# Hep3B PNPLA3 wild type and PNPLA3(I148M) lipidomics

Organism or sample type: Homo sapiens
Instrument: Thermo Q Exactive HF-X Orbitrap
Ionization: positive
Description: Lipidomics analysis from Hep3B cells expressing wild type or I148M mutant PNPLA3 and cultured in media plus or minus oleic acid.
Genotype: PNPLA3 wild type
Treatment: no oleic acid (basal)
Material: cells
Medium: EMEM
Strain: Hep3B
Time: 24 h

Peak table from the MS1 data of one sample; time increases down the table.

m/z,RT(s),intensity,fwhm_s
313.2734,709,8.3e5,8
778.2014,710,2.5e6,13
791.0466,710,2.4e6,16
1593.1668,710,2.0e6,15
760.7102,710,1.4e6,14
779.1921,710,1.3e6,31
753.4880,710,1.2e6,6
786.5476,710,1.1e6,14
1506.1298,710,1.1e6,14
792.0611,710,9.0e5,14
826.5589,711,3.7e6,16
1618.1759,711,9.9e5,7
741.6355,711,9.0e5,12
520.5086,711,7.9e5,6
1530.1480,712,4.8e6,13
1568.1616,712,3.2e6,12
746.9419,712,8.2e5,11
797.6516,712,7.7e5,5
880.5898,712,5.7e6,6
1492.1304,712,3.0e6,13
1554.1451,712,2.6e6,13
1592.1612,712,2.2e6,11
1052.7080,712,2.1e6,9
1558.1704,712,1.5e6,10
918.6062,713,1.2e6,7
538.5194,713,8.9e5,5
571.5497,713,7.2e5,4
746.6482,714,3.8e6,14
752.5684,714,2.6e6,8
740.6421,714,2.3e6,15
339.2892,714,1.7e6,12
819.6084,714,1.3e6,28
1619.1791,714,1.2e6,7
801.9067,714,7.4e5,5
830.5664,715,3.2e6,20
1556.1628,715,3.0e6,13
750.5805,715,1.9e6,14
743.6025,715,1.2e6,13
710.5589,715,1.1e6,8
746.1948,715,7.1e5,12
